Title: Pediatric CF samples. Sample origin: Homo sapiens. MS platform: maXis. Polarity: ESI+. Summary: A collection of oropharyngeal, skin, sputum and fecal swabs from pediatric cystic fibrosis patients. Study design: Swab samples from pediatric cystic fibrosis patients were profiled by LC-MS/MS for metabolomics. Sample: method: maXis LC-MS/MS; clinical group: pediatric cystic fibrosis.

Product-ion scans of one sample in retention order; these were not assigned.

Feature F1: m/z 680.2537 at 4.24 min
367.1443/6.40, 366.1370/27.20, 365.1343/100.00, 338.1068/11.06, 337.1045/60.64

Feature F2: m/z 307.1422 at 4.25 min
227.0816/7.07, 210.0730/11.75, 209.0689/100.00, 191.0589/26.68, 173.0471/14.26, 155.0378/12.66

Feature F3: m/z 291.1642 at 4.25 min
274.1569/4.17, 273.1561/7.35, 255.1411/4.27, 232.1076/4.91, 231.1084/9.11, 227.0768/6.95, 209.0696/9.72, 195.0894/14.06, 194.0936/18.77, 193.0911/100.00, 191.0611/4.74, 175.0819/18.75, 157.0708/6.12

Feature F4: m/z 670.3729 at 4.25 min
670.3750/100.00, 668.4006/23.12, 667.3923/7.53, 667.3487/9.69, 650.9497/7.88, 579.5640/6.13, 372.0646/6.13, 365.1393/6.95, 337.1064/10.04, 331.1549/7.18, 329.1493/7.65, 325.1112/6.13, 284.1891/6.07, 254.1370/10.04, 249.1472/8.52, 239.1612/6.54, 199.0597/8.40, 181.0488/52.05, 166.0938/12.08, 163.0773/7.06, 144.0783/23.71, 133.0822/15.06

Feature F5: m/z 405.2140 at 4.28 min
390.2815/9.08, 351.2105/9.45, 337.1121/12.63, 313.1075/8.80, 309.1360/9.17, 257.0652/8.70, 255.0664/9.64, 247.0943/10.20, 232.1671/10.29, 231.1093/14.31, 230.0957/10.38, 227.0765/14.03, 219.0695/8.70, 215.0230/11.98, 209.0675/100.00, 208.0804/8.51, 203.0677/8.98, 197.0198/13.00, 191.0561/23.29, 161.0549/10.38, 119.0839/8.70, 113.0966/8.51

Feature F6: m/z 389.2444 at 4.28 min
389.2482/100.00, 318.1339/3.84, 295.0064/3.57, 287.0404/3.57, 273.1581/10.03, 265.0203/3.99, 253.1472/4.06, 253.1063/3.72, 250.0927/4.63, 249.0446/4.18, 236.1099/4.21, 234.0707/4.56, 233.0689/5.85, 215.0213/4.82, 209.0662/8.66, 195.0883/4.67, 193.0907/18.99, 184.0686/6.53, 181.0415/3.87, 179.0245/3.87, 135.0788/3.72, 97.9673/3.80

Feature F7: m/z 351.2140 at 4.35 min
351.2128/100.00, 349.1789/11.38, 333.2048/7.30, 331.2046/16.47, 267.0823/8.49, 265.0950/8.40, 248.0528/8.91, 247.1048/9.51, 245.0677/13.42, 215.0194/8.06, 209.0735/8.83, 205.0453/9.93, 195.0928/8.15, 191.1103/7.39, 190.0968/10.27, 181.0454/11.29, 179.0011/8.83, 172.0914/11.04, 164.0696/8.06, 156.0771/8.32, 131.0844/9.25, 105.0379/7.39

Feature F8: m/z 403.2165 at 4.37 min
385.2143/13.98, 367.1903/14.88, 342.2176/14.93, 341.2162/33.33, 323.2109/19.19, 249.1169/16.61, 233.1049/19.91, 232.1128/12.92, 231.1067/69.97, 229.0712/15.21, 225.0605/14.26, 215.0223/24.55, 213.1034/12.63, 206.1306/23.72, 205.1279/100.00, 203.1109/22.20, 199.0463/41.38, 177.0979/14.04, 170.1120/13.20, 169.1095/33.45, 149.0651/12.47, 109.1021/18.18

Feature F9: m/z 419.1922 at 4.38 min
315.0888/4.34, 267.0547/6.32, 265.0945/38.50, 263.1135/5.51, 249.0891/4.65, 248.0855/13.87, 247.0856/100.00, 245.1036/13.18, 233.0801/6.56, 229.0730/23.29, 221.1088/10.69, 219.0842/12.17, 215.0220/8.65, 211.0603/6.93, 207.0525/4.03, 203.1007/9.86, 195.0726/4.96, 185.0825/9.30, 181.0825/4.90, 181.0547/5.30, 167.0711/4.16, 137.0961/6.84

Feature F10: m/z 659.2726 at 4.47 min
562.3527/10.32, 539.2032/13.21, 431.0343/10.32, 369.1327/15.82, 365.1313/13.89, 351.1893/12.83, 349.1962/12.63, 347.1809/14.56, 345.1380/12.54, 337.0994/15.82, 314.1524/10.80, 303.0968/10.22, 285.0670/10.22, 273.1512/14.56, 237.1150/12.15, 227.1010/10.61, 197.0041/11.19, 186.1410/10.13, 181.0491/100.00, 143.0331/10.03, 107.0505/19.68, 79.0517/10.22

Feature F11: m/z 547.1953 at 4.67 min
339.1089/4.11, 338.1076/26.03, 337.1030/100.00, 233.0773/11.92

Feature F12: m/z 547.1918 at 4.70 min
338.1043/20.90, 337.1035/100.00, 307.1487/5.69, 262.1125/4.44, 261.1075/4.59, 233.0774/12.21

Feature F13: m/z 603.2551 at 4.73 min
367.1390/4.17, 366.1369/20.57, 365.1360/100.00, 261.1096/21.14

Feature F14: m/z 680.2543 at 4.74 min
366.1386/19.35, 365.1349/100.00, 338.1072/9.52, 337.1036/40.36

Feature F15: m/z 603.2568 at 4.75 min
366.1399/15.53, 365.1331/100.00, 337.1036/6.30, 261.1079/15.08

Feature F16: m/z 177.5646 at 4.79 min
175.9689/4.97, 175.0822/6.77, 171.0110/7.01, 169.0335/5.91, 167.0214/6.30, 157.0136/7.56, 155.0347/6.70, 151.0301/19.07, 149.0116/31.98, 133.0184/13.24, 131.0026/9.61, 121.0990/6.30, 120.0708/7.49, 112.9926/33.57, 107.0586/10.40, 105.0340/100.00, 96.9992/10.80, 91.0512/8.36, 89.9524/8.98, 78.0436/7.64, 77.0392/8.51

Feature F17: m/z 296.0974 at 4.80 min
239.0833/10.50, 231.1013/11.77, 225.0910/51.32, 223.0750/14.29, 215.0216/100.00, 197.0130/21.34, 193.1186/15.03, 186.0814/8.91, 183.1411/8.78, 179.0021/18.48, 163.0788/12.17, 160.9889/9.70, 159.0920/9.17, 149.0607/23.40, 135.0450/23.27, 131.0476/9.70, 121.1066/8.78, 120.0591/13.29, 119.0475/16.42, 107.0466/16.28, 106.0383/17.22, 105.0341/63.77

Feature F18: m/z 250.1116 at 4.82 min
241.0724/9.56, 240.0742/17.77, 239.0752/77.25, 223.0651/7.09, 222.0647/8.67, 221.0659/40.82, 215.0197/6.34, 203.0530/21.26, 201.0419/19.40, 200.0475/16.32, 199.0445/100.00, 193.0926/5.93, 182.0337/12.27, 181.0341/18.15, 177.0798/6.75, 175.0831/6.94, 163.0750/10.35, 163.0176/9.86, 135.0490/11.29, 106.0385/6.56, 105.0338/98.49, 77.0384/9.86

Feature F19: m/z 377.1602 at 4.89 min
314.0989/5.50, 313.0956/24.77, 296.0863/5.75, 295.0844/45.39, 289.1274/5.02, 277.0746/13.54, 259.1002/4.14, 258.1005/100.00, 237.0433/4.12, 233.0347/5.06, 215.0230/29.30, 209.0677/12.04, 207.0545/4.30, 206.0893/10.68, 197.0815/29.20, 197.0127/19.56, 191.0641/4.65, 179.0025/12.54, 160.9900/7.83, 145.0733/4.78, 136.0634/6.17, 105.0332/27.71

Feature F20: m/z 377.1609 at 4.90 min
313.0952/24.84, 296.0865/5.79, 295.0847/47.02, 277.0744/14.53, 259.1010/4.96, 258.1000/100.00, 215.0215/55.42, 209.0676/8.91, 207.0500/5.32, 206.0891/13.55, 197.0819/23.22, 197.0114/17.55, 191.0576/6.17, 179.0019/9.38, 145.0690/6.61, 105.0342/17.74

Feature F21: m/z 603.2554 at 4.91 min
367.1427/4.78, 366.1386/17.77, 365.1349/100.00, 262.1110/5.87, 261.1100/29.00

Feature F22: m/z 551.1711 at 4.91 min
515.1953/13.18, 399.1111/7.40, 349.0685/5.98, 337.1040/6.49, 333.0571/34.50, 331.0612/91.75, 329.1283/6.65, 315.1066/6.70, 314.1014/13.70, 313.0933/99.90, 313.0477/23.14, 296.0899/7.60, 295.0845/100.00, 277.0720/25.12, 261.1038/24.29, 255.0462/10.94, 237.0483/7.05, 215.0234/67.09, 197.0112/20.63, 179.0016/27.39, 163.0766/9.56, 160.9895/6.73

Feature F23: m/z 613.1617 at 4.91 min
395.0519/7.96, 394.0509/14.55, 393.0517/100.00, 391.1901/5.88, 391.0822/5.36, 376.0703/4.10, 376.0439/4.97, 375.1759/9.19, 375.0404/51.90, 373.0692/5.91, 369.1937/5.82, 330.0835/5.27, 329.0854/8.61, 313.0980/8.25, 295.0860/11.44, 285.1089/4.10, 271.0086/6.17, 267.1517/6.47, 261.1053/8.95, 253.0051/5.30

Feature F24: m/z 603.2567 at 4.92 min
387.2054/4.31, 366.1384/20.83, 365.1353/100.00, 262.1111/5.75, 261.1086/29.93

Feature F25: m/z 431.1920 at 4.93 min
431.1889/39.01, 351.1837/14.09, 313.0879/13.07, 280.1091/9.09, 279.1080/38.43, 261.1102/9.94, 241.0724/15.58, 240.0787/11.48, 239.0746/100.00, 237.0599/12.66, 231.1083/12.12, 221.0640/24.13, 203.1121/9.57, 201.0394/9.30, 200.0443/17.02, 199.0441/39.99, 197.0121/8.45, 181.0342/11.96, 163.0737/23.02, 163.0252/9.83, 160.9901/9.04, 105.0329/15.42

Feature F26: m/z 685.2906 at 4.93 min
656.3854/5.37, 466.1814/13.20, 465.1769/56.15, 448.1698/18.38, 447.1736/41.75, 445.2363/15.69, 388.2148/8.06, 387.2029/13.49, 371.2263/26.25, 370.1901/5.66, 369.1974/7.97, 366.1312/9.45, 355.2141/10.60, 354.2247/18.71, 353.2293/100.00, 314.1012/5.66, 313.0909/12.62, 296.0897/11.04, 295.0856/19.86, 261.1101/15.50, 239.0714/8.35, 215.0213/12.90

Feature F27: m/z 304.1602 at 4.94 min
295.0880/10.20, 287.1143/23.46, 282.0845/11.18, 281.0907/16.08, 271.1235/15.22, 269.1039/26.10, 264.0867/15.97, 263.0789/100.00, 251.0939/12.68, 245.0790/12.10, 243.0819/14.29, 239.0743/21.96, 235.0757/11.24, 231.1082/12.96, 229.0757/10.61, 221.0664/24.78, 219.0938/25.12, 215.0220/56.10, 209.0706/15.27, 201.0852/10.78, 173.0468/11.35, 105.0336/21.73

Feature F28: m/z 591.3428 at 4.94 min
591.3380/6.23, 387.2054/4.81, 372.2310/9.08, 371.2279/19.23, 365.1332/6.71, 355.2235/7.02, 354.2284/18.75, 353.2261/100.00, 351.2167/7.51, 337.1030/4.54, 335.2055/12.16, 317.2006/5.12, 271.1419/7.37, 263.0847/4.47, 262.1153/7.37, 261.1087/80.18, 231.1060/4.00, 195.0824/4.00

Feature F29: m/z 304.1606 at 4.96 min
295.0855/11.38, 287.1167/27.73, 286.0917/9.34, 281.0859/28.15, 279.1002/10.11, 269.1047/13.98, 264.0862/10.11, 263.0786/100.00, 255.0633/9.06, 251.0866/10.11, 245.0683/17.83, 239.0896/10.39, 231.1030/8.50, 227.0551/8.43, 223.0694/9.97, 219.0927/22.89, 217.0674/14.67, 215.0752/8.15, 215.0204/25.07, 197.0089/13.21, 165.0619/8.92, 105.0334/21.84

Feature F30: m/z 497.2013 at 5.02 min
497.2024/12.72, 437.1785/18.05, 377.1632/12.61, 317.1415/7.81, 262.1204/4.94, 261.1081/100.00, 259.0937/34.30, 175.1115/8.73, 95.0496/4.66

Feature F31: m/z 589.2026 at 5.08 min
550.9955/4.63, 474.2738/4.49, 373.0599/4.43, 371.2411/4.43, 367.2130/5.52, 365.1341/7.05, 357.1958/4.78, 338.1095/13.95, 337.1029/100.00, 333.0444/5.27, 311.0866/5.27, 301.1229/4.43, 296.8639/5.08, 278.0668/6.01, 277.1776/5.52, 277.0912/8.53, 275.0902/21.74, 261.1040/5.77, 199.0754/4.98, 161.0628/4.39, 127.0749/5.32, 97.0601/4.58

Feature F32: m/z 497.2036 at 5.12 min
497.1977/6.90, 437.1773/14.58, 378.1603/4.21, 377.1558/10.60, 337.1036/5.31, 267.0502/5.54, 262.1152/7.90, 261.1088/72.31, 260.0981/5.94, 259.0940/100.00, 235.1286/5.76, 215.0204/6.07, 177.0494/4.62, 163.0750/4.27

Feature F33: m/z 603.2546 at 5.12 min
366.1376/42.48, 365.1346/100.00, 337.1037/5.01, 261.1079/12.49, 259.0905/19.89

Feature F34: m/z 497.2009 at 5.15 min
497.1996/12.94, 494.2603/9.06, 473.0099/10.66, 437.1779/30.44, 377.1526/14.16, 317.1342/20.24, 285.1161/8.53, 273.1023/8.91, 265.1845/10.66, 262.1107/17.58, 261.1115/100.00, 259.0951/29.52, 239.1239/8.60, 235.1338/11.04, 233.0753/13.46, 193.1264/10.81, 181.0472/8.75, 175.1127/9.89, 167.0341/9.44, 134.0960/8.53, 119.0917/8.60, 95.0478/9.59

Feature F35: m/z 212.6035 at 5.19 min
211.0602/4.94, 205.0393/7.22, 201.0858/4.94, 199.0489/5.55, 193.0755/9.50, 189.0609/26.12, 183.0773/5.39, 182.1015/6.84, 175.1107/5.00, 168.0662/7.61, 151.0642/5.06, 150.0608/15.72, 149.0590/55.57, 137.0961/6.89, 135.0323/5.55, 134.0111/4.94, 109.0995/12.61, 106.0367/9.11, 105.0709/5.67, 105.0334/100.00, 95.1039/5.78, 93.0684/6.45

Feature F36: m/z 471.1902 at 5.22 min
471.1858/45.73, 320.1186/7.78, 319.1057/19.64, 302.0980/7.78, 301.0938/24.88, 300.9685/8.13, 285.0971/7.35, 263.0778/59.13, 262.1125/15.48, 261.1093/100.00, 259.0902/9.19, 246.0750/15.20, 245.0690/75.78, 233.0725/16.19, 229.0724/7.78, 227.0598/36.82, 209.0490/11.59, 189.0416/7.70, 179.0361/7.49, 171.1030/7.56, 140.0698/7.84, 101.0251/7.98

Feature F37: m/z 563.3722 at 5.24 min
563.3743/100.00, 561.3403/6.28, 477.0781/2.17, 448.2595/2.65, 419.2473/1.98, 390.2532/2.40, 365.1325/5.22, 355.0946/2.38, 337.1039/18.48, 323.1492/1.98, 287.1308/2.09, 285.1194/2.04, 253.1573/2.19, 251.1577/1.94, 251.1226/2.84, 233.0712/2.68, 231.1091/2.47, 225.0486/2.04, 161.0540/2.32, 157.0462/2.06, 119.0941/2.21, 117.0887/2.28

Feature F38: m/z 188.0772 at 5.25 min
183.0301/8.57, 181.0206/20.63, 179.0765/7.87, 178.9966/6.55, 174.9551/6.83, 164.0369/6.27, 161.0084/6.62, 156.9577/6.69, 150.9938/7.24, 145.0663/10.17, 133.0599/6.48, 132.9907/6.55, 131.0011/6.13, 129.0638/7.11, 123.0311/9.20, 121.0633/10.52, 108.0521/6.83, 107.0817/6.34, 107.0489/100.00, 106.0428/7.81, 105.0663/10.87, 105.0349/16.59

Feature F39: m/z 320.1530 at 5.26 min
310.1342/5.68, 292.9042/7.75, 278.1372/5.52, 271.1096/6.90, 267.0923/15.61, 253.0745/10.52, 251.0972/14.44, 233.0799/12.90, 231.0742/9.08, 225.2129/6.11, 207.0562/7.49, 201.0143/6.59, 189.1265/9.88, 179.0742/10.99, 170.0675/33.40, 161.0633/15.03, 147.0794/14.44, 117.0713/6.90, 109.0625/5.79, 108.0533/17.85, 107.0755/5.58, 107.0496/100.00

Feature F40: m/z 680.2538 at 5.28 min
366.1385/19.40, 365.1349/100.00, 338.1048/11.58, 337.1042/53.61

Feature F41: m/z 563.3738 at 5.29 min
563.3749/100.00, 369.2245/4.28, 365.1387/4.46, 351.2140/8.15, 339.9756/3.95, 338.1073/12.43, 337.0996/27.78, 295.0215/3.84, 293.0771/4.72, 291.1531/5.23, 251.1229/4.13, 249.1518/5.23, 216.9337/5.12, 216.9166/5.34, 195.1376/4.53, 185.1031/3.80, 165.0599/4.32, 159.1183/3.80, 153.0877/4.13, 143.0836/4.86, 125.0977/4.43, 122.0756/4.53

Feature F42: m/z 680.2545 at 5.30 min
367.1395/5.01, 366.1388/26.17, 365.1353/100.00, 338.1086/7.14, 337.1031/47.66

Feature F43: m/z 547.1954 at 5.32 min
338.1037/16.94, 337.1031/100.00, 261.1093/9.41, 233.0754/13.60

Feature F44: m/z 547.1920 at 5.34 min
338.1071/13.00, 337.1030/100.00, 233.0764/15.11

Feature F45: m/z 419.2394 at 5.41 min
419.2402/100.00, 417.2224/8.80, 399.0733/9.88, 365.1649/8.39, 365.0860/8.31, 361.2398/14.95, 328.9756/8.31, 317.1969/9.64, 306.2047/10.80, 281.0817/8.31, 279.1003/8.72, 251.9697/11.30, 233.0821/11.71, 217.0695/9.47, 215.0313/15.53, 212.9847/8.89, 199.0417/8.39, 191.0892/9.88, 179.1100/8.80, 101.0644/9.72, 97.1003/8.47, 97.0730/8.39

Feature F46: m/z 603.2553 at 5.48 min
366.1373/22.08, 365.1338/100.00, 337.1051/9.67, 287.1571/4.24, 267.0554/5.08, 263.1613/4.82, 261.1075/23.43, 243.1097/4.66

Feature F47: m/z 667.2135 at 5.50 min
609.2516/9.12, 549.2216/4.51, 354.1008/19.98, 353.0994/100.00, 338.1042/6.07, 337.1015/55.81

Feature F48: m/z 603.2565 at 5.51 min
367.1338/5.30, 366.1392/31.10, 365.1339/100.00, 337.1002/10.94, 335.2257/4.07, 293.1729/5.08, 287.1617/6.27, 265.0983/4.03, 262.1151/8.11, 261.1100/20.31, 227.1407/4.89, 207.1588/5.11, 169.0997/5.94

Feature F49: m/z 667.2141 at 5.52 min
609.2513/6.11, 354.1014/21.42, 353.0978/100.00, 338.1071/7.81, 337.1033/46.41

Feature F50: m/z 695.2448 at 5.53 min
366.1384/19.65, 365.1345/100.00, 354.1014/18.62, 353.0981/87.94

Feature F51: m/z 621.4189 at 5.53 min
621.4158/100.00, 619.3981/2.16, 495.2189/2.10, 442.3427/2.57, 425.3572/2.06, 413.1178/2.93, 402.1319/2.42, 381.1863/2.85, 365.1366/4.73, 353.0988/21.91, 342.1299/2.38, 337.1030/9.47, 321.2352/2.12, 313.1269/2.12, 307.1202/2.14, 305.1690/2.76, 293.1712/3.83, 291.1887/2.01, 245.1557/2.14, 202.1225/2.57, 192.9411/2.16, 107.0866/2.10

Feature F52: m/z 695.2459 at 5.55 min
381.1307/6.18, 366.1360/15.49, 365.1324/100.00, 354.1006/17.42, 353.0999/68.51, 337.0999/8.45

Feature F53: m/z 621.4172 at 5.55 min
621.4135/100.00, 485.1884/2.36, 482.0688/2.72, 395.1450/2.41, 365.1302/9.71, 353.1304/2.31, 353.0981/9.35, 337.1015/11.47, 335.2050/2.34, 309.1362/2.51, 306.1735/2.36, 305.1737/3.35, 277.1776/3.47, 261.1074/2.34, 245.1345/4.51, 243.1364/4.05, 221.0796/2.41, 209.0340/2.36, 195.0824/2.70, 181.0463/2.46, 159.1329/2.41, 133.0321/2.41

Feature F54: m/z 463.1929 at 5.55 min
463.1917/100.00, 374.0516/6.88, 348.1244/11.84, 347.1124/18.40, 325.0911/7.52, 314.9113/6.80, 308.8459/8.88, 293.1054/6.96, 282.1563/7.28, 271.0902/7.84, 251.1170/7.84, 232.1292/10.48, 231.0567/6.80, 225.1470/8.16, 203.0506/8.32, 197.0102/8.32, 177.9932/7.12, 167.0797/7.44, 149.0561/7.20, 143.1220/7.36, 105.0294/10.72, 83.0527/10.72

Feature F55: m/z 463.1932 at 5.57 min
463.1912/100.00, 461.2402/4.13, 445.2562/5.36, 431.1996/4.18, 395.2010/4.23, 385.2525/4.64, 377.2296/4.38, 347.1068/22.28, 347.0715/7.37, 325.1722/5.05, 309.1393/5.36, 305.0249/5.93, 271.1097/4.75, 243.0819/6.24, 239.1683/4.38, 233.0776/6.45, 221.1022/4.33, 213.0578/5.11, 150.0615/5.47, 147.0836/5.52, 142.9424/6.03, 105.0334/7.94

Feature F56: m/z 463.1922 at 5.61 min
463.1906/100.00, 461.2473/5.15, 453.7185/3.97, 387.0754/5.55, 363.2188/4.67, 348.1177/6.03, 347.1071/46.41, 285.0344/7.25, 266.1713/5.81, 265.0600/3.93, 261.0986/4.71, 253.1317/3.89, 249.0394/5.20, 233.0759/18.47, 216.1520/3.89, 211.0909/5.68, 209.0778/4.32, 179.1882/3.93, 173.1573/4.28, 157.0849/5.33, 149.0619/6.63, 137.0920/4.37

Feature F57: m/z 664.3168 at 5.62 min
354.1071/8.27, 353.0999/81.01, 338.1081/10.58, 337.1033/100.00, 335.2158/17.35, 227.1418/4.36

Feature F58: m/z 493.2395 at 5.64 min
493.2409/100.00, 491.2972/6.87, 448.3048/6.81, 444.1068/5.26, 381.2633/8.91, 287.1164/5.38, 285.1084/8.97, 273.0672/5.13, 265.1702/5.75, 263.0379/5.26, 261.1126/5.57, 259.0774/9.28, 255.1749/6.81, 249.1023/8.29, 234.1067/6.74, 231.0988/7.17, 228.0691/5.13, 221.1024/6.25, 205.1249/5.63, 181.1034/10.02, 127.0759/5.75, 123.0823/5.26

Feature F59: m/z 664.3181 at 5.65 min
366.1427/5.15, 365.1323/7.33, 354.0979/12.26, 353.0981/89.94, 351.2123/8.59, 351.1747/6.89, 349.1996/4.55, 338.1100/13.17, 337.1051/100.00, 335.2175/8.12, 323.1235/4.52, 319.1849/5.37, 245.1548/6.10, 227.1425/14.47, 177.1143/4.20, 169.0999/6.26, 149.0581/5.62, 135.0769/4.36

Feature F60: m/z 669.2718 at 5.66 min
669.2733/79.39, 610.2572/11.00, 609.2529/45.46, 550.2296/9.19, 549.2288/27.71, 490.2154/13.26, 489.2184/18.52, 476.9016/7.29, 468.2203/5.70, 430.1798/5.39, 429.1886/13.66, 389.2351/5.52, 365.1342/10.61, 354.1034/25.76, 353.0975/95.90, 351.1732/5.35, 338.1041/19.18, 337.1038/100.00, 227.1431/6.45, 169.0977/14.45, 151.1137/5.57, 151.0741/5.83

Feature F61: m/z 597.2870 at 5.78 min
597.2873/100.00, 595.4036/9.36, 595.3496/15.09, 497.2114/13.09, 437.2153/16.82, 435.2317/10.64, 423.1985/10.09, 409.1787/20.46, 393.1328/9.55, 385.1676/15.64, 365.1345/11.00, 351.2175/15.19, 337.1007/10.46, 335.1751/9.18, 261.1539/10.27, 227.1304/27.17, 203.1364/9.64, 169.0974/10.27, 167.0747/9.91, 164.9192/12.27, 153.0907/9.82, 109.0659/9.18

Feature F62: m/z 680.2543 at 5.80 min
367.1379/4.75, 366.1378/25.05, 365.1357/100.00, 338.1070/16.26, 337.1042/43.02

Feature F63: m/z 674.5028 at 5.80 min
650.3542/8.95, 507.1507/9.27, 460.9224/9.03, 411.6556/10.52, 366.1379/13.27, 365.1323/100.00, 361.1566/10.91, 360.1709/9.34, 337.1052/27.25, 333.2031/13.27, 313.1751/8.95, 309.0932/10.36, 305.1971/8.79, 245.1180/9.03, 233.1754/18.60, 200.0718/10.52, 180.1135/10.75, 175.1324/12.72, 163.0745/63.82, 149.0566/8.95, 133.0892/19.15, 105.0313/14.12
